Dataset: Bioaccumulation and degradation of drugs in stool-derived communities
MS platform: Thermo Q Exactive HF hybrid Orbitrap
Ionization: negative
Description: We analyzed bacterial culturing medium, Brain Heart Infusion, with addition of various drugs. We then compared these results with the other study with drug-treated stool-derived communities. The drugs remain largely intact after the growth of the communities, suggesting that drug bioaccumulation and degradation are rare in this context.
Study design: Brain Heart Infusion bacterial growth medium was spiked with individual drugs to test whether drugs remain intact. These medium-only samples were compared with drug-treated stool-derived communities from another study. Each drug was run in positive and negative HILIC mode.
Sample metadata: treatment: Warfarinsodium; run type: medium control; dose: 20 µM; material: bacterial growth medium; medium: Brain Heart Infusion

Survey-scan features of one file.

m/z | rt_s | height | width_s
415.220 | 156 | 1.4e5 | 7
447.192 | 157 | 9.8e5 | 3
302.172 | 157 | 7.6e5 | 5
435.200 | 157 | 5.1e5 | 2
241.080 | 157 | 3.6e5 | 2
576.235 | 157 | 7.7e5 | 2
104.034 | 157 | 4.5e5 | 2
286.105 | 157 | 4.1e5 | 2
349.162 | 157 | 3.4e5 | 12
159.040 | 157 | 3.3e5 | 3
373.123 | 157 | 3.1e5 | 2
129.102 | 157 | 2.9e5 | 2
153.066 | 157 | 2.8e5 | 2
399.273 | 157 | 2.7e5 | 3
407.167 | 157 | 2.7e5 | 2
473.153 | 157 | 2.1e5 | 2
233.078 | 157 | 1.8e5 | 2
312.120 | 157 | 1.6e5 | 2
431.142 | 158 | 1.1e6 | 2
475.205 | 158 | 8.1e5 | 2
185.056 | 158 | 7.1e5 | 2
351.105 | 158 | 6.3e5 | 2
261.073 | 158 | 4.5e5 | 2
433.194 | 158 | 4.0e5 | 2
329.060 | 158 | 3.6e5 | 2
283.055 | 158 | 3.1e5 | 2
64.782 | 158 | 2.7e5 | 3
64.783 | 158 | 2.4e5 | 3
314.993 | 158 | 2.2e5 | 2
359.055 | 158 | 2.1e5 | 2
260.127 | 158 | 1.8e5 | 2
383.205 | 158 | 1.5e5 | 2
301.131 | 158 | 1.5e5 | 2
141.066 | 158 | 1.4e5 | 2
129.936 | 158 | 1.3e5 | 3
854.427 | 158 | 6.0e5 | 2
319.171 | 158 | 3.8e5 | 7
576.271 | 158 | 3.7e5 | 2
250.094 | 158 | 3.2e5 | 5
406.183 | 158 | 2.9e5 | 4
331.113 | 159 | 6.2e5 | 3
275.071 | 159 | 6.0e5 | 3
435.246 | 159 | 4.8e5 | 2
310.097 | 159 | 3.2e5 | 4
277.123 | 159 | 3.1e5 | 3
278.115 | 159 | 2.1e5 | 2
371.194 | 159 | 1.6e5 | 4
395.131 | 159 | 7.9e5 | 3
355.199 | 159 | 6.4e5 | 3
242.126 | 159 | 4.6e5 | 2
372.139 | 159 | 2.3e5 | 4
505.198 | 159 | 2.3e5 | 2
281.114 | 159 | 1.0e6 | 3
315.093 | 159 | 8.9e5 | 3
436.157 | 159 | 8.5e5 | 2
353.048 | 159 | 3.6e5 | 2
243.018 | 159 | 3.2e5 | 3
245.078 | 159 | 2.7e5 | 8
219.051 | 159 | 2.5e5 | 2
202.072 | 159 | 2.3e5 | 2
142.050 | 159 | 1.7e5 | 2
316.115 | 160 | 1.3e6 | 2
229.047 | 160 | 1.2e6 | 2
438.210 | 160 | 1.2e6 | 2
348.123 | 160 | 1.1e6 | 3
156.066 | 160 | 1.1e6 | 3
130.061 | 160 | 8.8e5 | 2
354.141 | 160 | 8.4e5 | 2
387.060 | 160 | 7.7e5 | 3
424.032 | 160 | 7.5e5 | 2
332.183 | 160 | 7.0e5 | 2
329.183 | 160 | 6.6e5 | 3
383.168 | 160 | 6.4e5 | 2
358.125 | 160 | 6.2e5 | 5
314.099 | 160 | 5.3e5 | 3
191.763 | 160 | 4.7e5 | 5
144.029 | 160 | 4.7e5 | 3
190.280 | 160 | 4.5e5 | 3
89.779 | 160 | 4.2e5 | 2
454.205 | 160 | 4.1e5 | 3
573.269 | 160 | 4.0e5 | 3
215.114 | 160 | 3.5e5 | 2
486.257 | 160 | 2.9e5 | 3
443.215 | 160 | 2.8e5 | 4
362.120 | 160 | 2.2e5 | 3
221.066 | 160 | 1.9e5 | 3
225.007 | 160 | 1.8e5 | 4
98.024 | 160 | 1.7e5 | 9
251.077 | 160 | 1.6e5 | 3
279.099 | 160 | 1.4e6 | 2
230.067 | 160 | 1.3e6 | 2
360.178 | 160 | 1.2e6 | 7
278.125 | 160 | 1.1e6 | 3
227.104 | 160 | 1.1e6 | 3
626.299 | 160 | 1.1e6 | 2
410.131 | 160 | 9.4e5 | 2
330.077 | 160 | 8.1e5 | 3
262.087 | 160 | 7.1e5 | 2
187.941 | 160 | 6.8e5 | 7
265.094 | 160 | 5.8e5 | 2
